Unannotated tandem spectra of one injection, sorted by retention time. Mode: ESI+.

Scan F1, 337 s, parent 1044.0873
1032.6108, int 8
865.4781, int 6
829.4343, int 5
828.4336, int 19
827.4285, int 41
638.3511, int 6
584.3273, int 11
583.3234, int 35
455.2638, int 8
373.1696, int 5
355.1591, int 6
342.1790, int 8
246.1149, int 13
245.1115, int 100

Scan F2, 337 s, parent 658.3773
638.3511, int 11
584.3216, int 9
583.3213, int 41
472.2907, int 12
455.2637, int 22
342.1821, int 19
245.1125, int 100
227.1033, int 10
217.1320, int 13
211.1419, int 13
197.1264, int 10
195.1104, int 10
183.1470, int 12
120.0785, int 12

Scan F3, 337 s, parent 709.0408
633.6642, int 16
633.3281, int 37
632.9934, int 34
245.1132, int 33
229.1538, int 19
228.1327, int 25
215.1389, int 9
211.1406, int 10
201.1425, int 13
200.1375, int 100
195.1123, int 11
183.1475, int 20
183.1085, int 14
155.1154, int 21

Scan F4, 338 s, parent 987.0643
828.4324, int 12
827.4290, int 25
751.4313, int 4
584.3271, int 10
583.3232, int 28
472.2914, int 5
455.2633, int 10
356.1455, int 4
355.1586, int 8
342.1814, int 9
246.1137, int 12
245.1116, int 100

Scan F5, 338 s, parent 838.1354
827.4292, int 12
822.4229, int 10
821.4191, int 23
653.3619, int 16
638.3533, int 10
584.3261, int 12
583.3236, int 32
455.2637, int 12
453.2433, int 14
342.1798, int 12
340.1603, int 17
246.1162, int 12
245.1119, int 100
226.1177, int 10

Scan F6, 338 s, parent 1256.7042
1032.6117, int 14
926.5053, int 10
829.4348, int 12
828.4335, int 47
827.4313, int 100
654.3633, int 13
653.3604, int 41
635.3504, int 10
584.3260, int 18
583.3222, int 53
455.2633, int 14
453.2434, int 12
355.1586, int 10
245.1124, int 92

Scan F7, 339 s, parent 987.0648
828.4349, int 12
827.4272, int 22
751.4310, int 6
584.3256, int 10
583.3229, int 33
472.2889, int 6
455.2637, int 10
373.1681, int 5
356.1485, int 4
355.1601, int 5
342.1795, int 10
246.1155, int 13
245.1118, int 100

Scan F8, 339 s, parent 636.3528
583.3204, int 41
344.1790, int 100
342.1830, int 26
247.1410, int 43
245.1227, int 41
229.1183, int 39
227.1018, int 51
219.1479, int 47
217.1307, int 30
211.1443, int 42
199.1079, int 31
183.1491, int 50
173.1298, int 26
120.0781, int 53

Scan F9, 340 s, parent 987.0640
829.4315, int 5
828.4281, int 12
827.4299, int 24
751.4377, int 6
584.3231, int 14
583.3222, int 39
555.3239, int 6
486.2660, int 5
472.2922, int 6
455.2646, int 11
355.1577, int 6
342.1772, int 10
246.1153, int 10
245.1120, int 100

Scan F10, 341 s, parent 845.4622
843.4027, int 100
827.4258, int 12
653.3615, int 9
638.3502, int 8
584.3239, int 10
583.3212, int 26
455.2619, int 9
453.2440, int 11
342.1773, int 8
340.1610, int 10
246.1163, int 9
245.1112, int 91
229.1534, int 11
226.1168, int 9

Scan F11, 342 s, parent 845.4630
843.4030, int 100
827.4351, int 11
653.3607, int 13
638.3495, int 9
635.3500, int 7
584.3234, int 11
583.3232, int 27
455.2667, int 11
453.2425, int 16
342.1808, int 9
340.1622, int 12
245.1120, int 92
229.1531, int 14
197.1273, int 7

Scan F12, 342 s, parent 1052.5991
1032.6031, int 8
942.0068, int 9
941.5131, int 15
941.0134, int 26
829.4197, int 6
828.4340, int 19
827.4324, int 32
638.3492, int 6
584.3254, int 6
583.3243, int 26
455.2639, int 12
373.1699, int 8
246.1161, int 11
245.1125, int 100

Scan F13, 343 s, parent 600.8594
461.2879, int 13
399.2028, int 10
392.2175, int 9
348.2039, int 23
251.1483, int 13
230.1579, int 8
229.1535, int 100
228.1729, int 8
223.1529, int 10
211.1450, int 8
155.0793, int 36
116.0692, int 9
110.0689, int 11
86.0943, int 9

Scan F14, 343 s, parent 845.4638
843.4012, int 100
827.4359, int 14
653.3595, int 11
638.3494, int 12
583.3266, int 34
455.2646, int 13
453.2473, int 17
344.1807, int 9
342.1786, int 12
246.1151, int 9
245.1115, int 96
229.1526, int 28
226.1166, int 11
169.1309, int 10

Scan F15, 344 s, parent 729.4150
638.3527, int 25
583.3218, int 62
455.2619, int 36
344.1787, int 100
342.1802, int 29
326.1714, int 19
245.1236, int 26
229.1512, int 20
228.1287, int 31
227.1020, int 41
217.1320, int 22
200.1372, int 75
199.1059, int 37
197.1247, int 18

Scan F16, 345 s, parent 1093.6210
1032.6187, int 7
928.5042, int 7
927.5021, int 24
926.4997, int 42
865.4783, int 7
638.3489, int 6
584.3259, int 8
583.3241, int 23
472.2394, int 7
455.2635, int 7
345.1846, int 18
344.1800, int 100
227.1013, int 20
199.1047, int 6

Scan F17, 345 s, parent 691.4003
689.3428, int 24
584.3236, int 33
583.3232, int 100
455.2607, int 34
427.2649, int 25
344.1797, int 93
342.1786, int 52
245.1265, int 39
229.1157, int 32
227.1013, int 64
217.1311, int 25
211.1434, int 40
199.1067, int 57
183.1469, int 30

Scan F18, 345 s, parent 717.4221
584.3283, int 21
583.3235, int 47
508.3521, int 34
455.2667, int 22
409.2798, int 40
344.1778, int 100
342.1823, int 22
310.2116, int 45
229.1547, int 29
229.1164, int 26
227.1020, int 57
199.1060, int 38
197.1249, int 26
183.1493, int 18

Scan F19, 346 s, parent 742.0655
667.0242, int 17
666.6873, int 44
666.3508, int 46
666.0239, int 47
344.1829, int 21
308.1980, int 13
229.1498, int 16
228.1315, int 25
227.1040, int 16
211.1428, int 15
201.1389, int 13
200.1373, int 100
183.1116, int 13
155.1174, int 19

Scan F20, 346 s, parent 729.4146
638.3515, int 32
584.3245, int 26
583.3228, int 72
472.2929, int 18
455.2633, int 35
344.1799, int 100
342.1786, int 36
245.1256, int 18
229.1172, int 24
228.1321, int 24
227.1013, int 63
200.1377, int 96
199.1063, int 34
183.1106, int 19

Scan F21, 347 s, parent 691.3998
638.3555, int 24
584.3257, int 38
583.3209, int 100
472.2933, int 21
455.2632, int 54
427.2667, int 22
344.1810, int 77
342.1803, int 61
245.1242, int 37
227.1011, int 55
211.1422, int 23
199.1058, int 39
183.1466, int 23
120.0793, int 23

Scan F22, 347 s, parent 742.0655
667.0212, int 16
666.6888, int 35
666.3543, int 51
666.0182, int 43
583.3254, int 14
344.1772, int 18
228.1330, int 17
227.1020, int 11
211.1420, int 10
201.1387, int 12
200.1380, int 100
183.1478, int 15
183.1106, int 14
155.1157, int 12

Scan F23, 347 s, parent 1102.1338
1032.6095, int 7
991.5489, int 9
991.0512, int 15
990.5449, int 16
927.5001, int 22
926.4992, int 47
638.3501, int 7
584.3293, int 8
583.3237, int 21
472.2409, int 9
345.1831, int 18
344.1800, int 100
227.1017, int 16
200.1386, int 7

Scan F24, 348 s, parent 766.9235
607.3472, int 23
584.3275, int 23
583.3234, int 69
508.2754, int 70
480.2806, int 22
455.2640, int 27
410.2093, int 22
409.2076, int 100
381.2114, int 47
344.1802, int 76
310.1386, int 40
227.1015, int 37
199.1065, int 21
169.1309, int 38

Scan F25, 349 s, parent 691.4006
638.3486, int 21
584.3250, int 32
583.3226, int 83
455.2642, int 53
427.2671, int 24
358.2105, int 21
344.1808, int 100
342.1810, int 49
245.1283, int 39
227.1008, int 67
217.1321, int 29
211.1434, int 29
199.1064, int 48
120.0804, int 23

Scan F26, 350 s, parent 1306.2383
1032.6162, int 10
928.5033, int 16
927.5026, int 47
926.4993, int 84
654.3641, int 12
653.3616, int 40
584.3264, int 13
583.3223, int 35
472.2394, int 13
454.2308, int 9
453.2463, int 11
345.1824, int 13
344.1804, int 100
227.1023, int 17

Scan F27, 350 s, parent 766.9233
584.3231, int 29
583.3231, int 74
508.2767, int 64
480.2798, int 24
455.2658, int 28
410.2126, int 23
409.2082, int 86
381.2116, int 53
344.1806, int 100
342.1805, int 22
310.1363, int 28
227.1007, int 41
199.1066, int 25
169.1319, int 45

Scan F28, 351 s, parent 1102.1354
1032.6096, int 7
991.5462, int 8
991.0498, int 17
990.5480, int 18
927.5006, int 25
926.5002, int 39
865.4830, int 7
584.3289, int 10
583.3248, int 20
472.2370, int 8
345.1853, int 15
344.1809, int 100
245.1132, int 9
227.1019, int 17

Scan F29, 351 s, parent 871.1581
653.3604, int 28
638.3508, int 16
584.3258, int 17
583.3216, int 48
455.2641, int 19
453.2432, int 20
345.1817, int 15
344.1805, int 100
342.1797, int 15
340.1602, int 22
229.1166, int 15
227.1011, int 38
226.1165, int 14
199.1062, int 18

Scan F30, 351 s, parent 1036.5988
927.5002, int 17
926.5026, int 29
751.4407, int 6
638.3561, int 5
584.3276, int 8
583.3214, int 24
472.2353, int 7
455.2631, int 9
345.1844, int 20
344.1799, int 100
342.1814, int 7
247.1261, int 6
227.1015, int 23
199.1056, int 8

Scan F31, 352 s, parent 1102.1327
1085.5587, int 11
1084.5604, int 28
1083.5555, int 44
991.0540, int 12
927.5053, int 25
926.4991, int 37
594.3235, int 10
583.3217, int 23
472.2375, int 10
365.2179, int 13
345.1831, int 19
344.1802, int 100
245.1126, int 12
227.1019, int 21

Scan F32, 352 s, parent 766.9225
584.3291, int 21
583.3237, int 77
508.2725, int 29
455.2654, int 30
409.2082, int 40
381.2140, int 25
344.1820, int 62
342.1786, int 32
296.1943, int 21
245.1126, int 100
229.1533, int 22
227.1014, int 46
197.1278, int 23
169.1325, int 34

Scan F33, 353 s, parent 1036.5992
927.5006, int 18
926.5053, int 24
584.3263, int 11
583.3242, int 35
472.2367, int 7
455.2619, int 10
454.2280, int 6
345.1840, int 19
344.1798, int 100
342.1812, int 8
247.1257, int 6
245.1126, int 6
229.1173, int 8
227.1008, int 24

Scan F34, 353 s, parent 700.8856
583.3218, int 16
455.2605, int 13
399.2021, int 16
383.2293, int 52
342.1760, int 18
286.1766, int 18
245.1187, int 18
230.1567, int 13
229.1534, int 100
217.1331, int 20
211.1429, int 23
183.1464, int 32
169.1307, int 11
155.0785, int 21

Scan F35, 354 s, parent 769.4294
710.4170, int 16
584.3261, int 15
583.3217, int 43
555.3327, int 11
455.2632, int 25
344.1808, int 29
342.1827, int 13
246.1247, int 10
245.1116, int 100
229.1543, int 25
228.1355, int 15
227.1024, int 21
217.1315, int 14
183.1478, int 14

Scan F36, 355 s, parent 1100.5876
1086.5734, int 5
1085.5536, int 21
1084.5562, int 59
1083.5557, int 100
1055.5582, int 5
927.4997, int 5
926.4953, int 6
609.3406, int 6
583.3243, int 7
365.2169, int 11
345.1801, int 5
344.1797, int 16
245.1137, int 7
227.1006, int 7

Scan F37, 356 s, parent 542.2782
367.1596, int 26
337.2244, int 34
312.1562, int 50
284.1605, int 38
261.1259, int 29
252.1324, int 28
229.1514, int 27
217.1351, int 60
213.0850, int 100
183.1469, int 46
155.0793, int 52
136.0730, int 31
120.0773, int 39
110.0686, int 26

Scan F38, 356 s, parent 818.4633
816.4077, int 35
710.4155, int 24
583.3229, int 41
455.2756, int 18
345.1810, int 18
344.1798, int 100
342.1862, int 19
230.1121, int 21
229.1509, int 40
229.1176, int 23
227.0999, int 62
211.1459, int 23
199.1074, int 38
183.1466, int 21

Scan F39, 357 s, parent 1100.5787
1085.5601, int 23
1084.5560, int 60
1083.5525, int 100
926.5007, int 7
839.4396, int 5
719.3377, int 6
609.3400, int 8
583.3229, int 5
577.2988, int 5
365.2164, int 8
344.1812, int 16
337.2216, int 5

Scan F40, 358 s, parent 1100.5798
1085.5558, int 19
1084.5531, int 57
1083.5532, int 100
1055.5612, int 7
839.4265, int 6
719.3356, int 7
610.3475, int 5
609.3442, int 8
583.3310, int 5
577.2961, int 8
365.2162, int 11
344.1786, int 12
337.2271, int 5
312.1548, int 4

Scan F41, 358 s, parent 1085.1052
1083.5536, int 100
1055.5536, int 11
1032.6123, int 9
927.4958, int 10
926.5015, int 23
839.4336, int 12
609.3401, int 17
583.3264, int 18
577.2928, int 9
455.2665, int 10
365.2201, int 26
344.1797, int 51
337.2222, int 16
227.1028, int 13

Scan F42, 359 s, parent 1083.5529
1083.5526, int 100
1055.5602, int 8
926.4959, int 14
719.3408, int 9
610.3438, int 8
609.3388, int 13
583.3220, int 12
577.3021, int 11
475.2260, int 9
365.2191, int 16
345.1822, int 8
344.1805, int 41
337.2210, int 14
227.1011, int 10

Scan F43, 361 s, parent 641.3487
583.3242, int 47
472.2910, int 21
456.2700, int 28
455.2615, int 37
427.2722, int 23
344.1808, int 100
342.1792, int 32
338.1842, int 24
328.2015, int 18
310.1906, int 28
229.1470, int 31
229.1302, int 30
227.1042, int 84
199.1068, int 28

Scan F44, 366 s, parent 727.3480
499.2071, int 11
403.1571, int 17
402.1580, int 50
375.1622, int 27
374.1592, int 100
327.2086, int 7
326.2058, int 22
307.0800, int 12
261.0769, int 7
229.1536, int 9
212.1483, int 5
211.1411, int 51
183.1476, int 38
116.0697, int 6

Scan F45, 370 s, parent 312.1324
312.1334, int 11
267.1335, int 14
266.1316, int 65
265.8549, int 7
217.1536, int 9
213.0645, int 23
209.1138, int 10
195.0496, int 10
186.0663, int 8
185.0681, int 100
179.1021, int 7
168.0681, int 9
167.0576, int 51
139.0944, int 6

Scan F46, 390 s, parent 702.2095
429.0867, int 18
371.0974, int 16
359.0255, int 47
357.0659, int 22
356.0678, int 31
355.0668, int 100
341.0163, int 21
299.0596, int 55
285.0040, int 32
281.0511, int 26
266.9968, int 18
225.0426, int 25
223.0603, int 59
167.0540, int 15

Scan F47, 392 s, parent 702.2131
429.0874, int 14
371.0980, int 30
359.0238, int 30
357.0658, int 18
356.0692, int 36
355.0682, int 100
341.0150, int 25
299.0594, int 52
297.0813, int 15
285.0064, int 33
281.0516, int 27
266.9971, int 26
225.0438, int 13
223.0614, int 62

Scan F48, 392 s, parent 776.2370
429.0840, int 20
371.0916, int 24
359.0261, int 32
357.0633, int 21
356.0687, int 40
355.0669, int 100
341.0173, int 16
299.0595, int 34
285.0072, int 16
281.0488, int 25
266.9987, int 15
225.0410, int 19
223.0623, int 43
167.0543, int 13

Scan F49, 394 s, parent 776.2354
429.0870, int 28
372.1024, int 12
371.0960, int 24
359.0255, int 30
357.0735, int 12
356.0719, int 31
355.0689, int 100
341.0154, int 20
299.0612, int 43
285.0108, int 21
281.0536, int 28
225.0415, int 20
223.0610, int 32
167.0530, int 13

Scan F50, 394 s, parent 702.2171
445.1222, int 11
429.0841, int 23
371.0985, int 21
359.0267, int 36
357.0670, int 13
356.0700, int 36
355.0699, int 100
300.0650, int 12
299.0611, int 32
285.0024, int 13
281.0512, int 25
225.0393, int 11
223.0629, int 49
167.0540, int 16

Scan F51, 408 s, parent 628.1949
429.0885, int 13
371.0981, int 29
359.0290, int 17
357.0670, int 20
356.0694, int 33
355.0676, int 100
341.0164, int 12
299.0626, int 30
285.0093, int 31
281.0520, int 17
267.0039, int 17
225.0391, int 20
224.0654, int 11
223.0623, int 46

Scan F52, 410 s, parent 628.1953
371.0902, int 23
359.0385, int 23
357.0781, int 23
356.0669, int 36
355.0596, int 100
299.0618, int 70
285.9982, int 18
285.0109, int 42
281.0481, int 39
267.0042, int 33
225.0405, int 49
224.0643, int 25
223.0636, int 66
149.0472, int 16

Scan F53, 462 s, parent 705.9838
705.9821, int 11
646.0170, int 5
645.0124, int 14
644.0088, int 100
622.0330, int 9
602.0143, int 8
591.1425, int 5
414.0374, int 4
356.0983, int 7
310.8614, int 6
234.1263, int 6
84.9487, int 5
82.9416, int 4

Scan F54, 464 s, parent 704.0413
691.1171, int 6
645.0251, int 17
644.0115, int 100
643.8725, int 8
622.0353, int 6
602.0297, int 9
575.0972, int 5
559.1206, int 6
461.0974, int 6
365.9653, int 6
235.9708, int 6
176.0657, int 6
131.9574, int 6

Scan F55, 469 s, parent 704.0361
677.9780, int 5
645.0193, int 21
644.0125, int 100
626.8477, int 5
622.0319, int 8
593.5743, int 5
492.7812, int 5
385.1504, int 5
370.9268, int 8
336.8382, int 5
276.0011, int 6
229.1029, int 7
193.1112, int 7
127.0486, int 5

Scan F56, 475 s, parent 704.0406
645.0132, int 9
644.0098, int 100
622.0185, int 5
609.8133, int 5
602.0268, int 12
583.0076, int 5
581.9971, int 4
541.0546, int 4
459.0876, int 5
457.9687, int 4
406.9972, int 5
352.9455, int 5
84.0724, int 5

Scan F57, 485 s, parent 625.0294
623.0332, int 30
622.0294, int 100
621.8943, int 4
558.0165, int 6
541.0106, int 4
540.0063, int 16
477.9899, int 5
475.9901, int 4
393.9686, int 4

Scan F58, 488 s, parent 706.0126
646.0129, int 6
644.9988, int 19
644.0103, int 100
643.9445, int 4
602.0236, int 16
573.9700, int 4
404.0305, int 4
344.8452, int 5

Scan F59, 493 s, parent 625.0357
623.0325, int 30
622.0283, int 100
540.0040, int 13
477.9872, int 4

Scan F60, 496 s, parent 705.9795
705.9692, int 15
698.0026, int 4
646.0098, int 10
645.0062, int 18
644.0072, int 100
639.9642, int 5
622.0185, int 6
603.0302, int 4
602.0195, int 12
436.7095, int 4
378.8568, int 5
348.6608, int 5
80.9537, int 4

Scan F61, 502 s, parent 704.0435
647.0699, int 5
645.0226, int 11
644.0103, int 100
602.0222, int 10
176.0647, int 4

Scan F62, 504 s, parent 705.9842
705.9858, int 21
685.9606, int 6
645.0199, int 15
644.0097, int 100
603.0277, int 5
602.0186, int 16
396.8691, int 5

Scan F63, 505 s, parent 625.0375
623.0309, int 28
622.0283, int 100
558.0165, int 4
540.0068, int 12
477.9895, int 4

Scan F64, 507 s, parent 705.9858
705.9856, int 16
645.0279, int 17
644.0098, int 100
622.0186, int 6
602.0311, int 16
601.9784, int 5
489.9531, int 4
317.9391, int 7

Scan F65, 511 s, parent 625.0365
623.0326, int 28
622.0292, int 100
540.0065, int 12
477.9881, int 4

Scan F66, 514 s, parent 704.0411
691.6934, int 4
645.0180, int 18
644.0118, int 100
622.0227, int 6
602.0287, int 9
539.0035, int 4
458.9967, int 5
330.0079, int 4
169.1286, int 4

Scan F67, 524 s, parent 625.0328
623.0333, int 29
622.0284, int 100
558.0164, int 4
540.0061, int 12

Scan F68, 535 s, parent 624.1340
622.1192, int 100
621.8812, int 86
557.8867, int 5
540.0883, int 10
539.9848, int 6
539.9225, int 8
539.8815, int 10
478.0630, int 5
477.8853, int 4
394.0318, int 4

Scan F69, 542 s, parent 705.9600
705.9500, int 36
685.9386, int 5
644.9859, int 11
643.9903, int 100
643.8847, int 8
602.0054, int 15
582.9921, int 6
581.9969, int 5
529.2778, int 6
496.7953, int 5
484.8222, int 5
433.0786, int 5
376.8529, int 5
336.8481, int 5

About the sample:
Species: Staphylococcus aureus
Acquired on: impact
Method: positive polarity, MS2
Strain: LAC
Time: 1.0 h
Medium: CA-MHB
Data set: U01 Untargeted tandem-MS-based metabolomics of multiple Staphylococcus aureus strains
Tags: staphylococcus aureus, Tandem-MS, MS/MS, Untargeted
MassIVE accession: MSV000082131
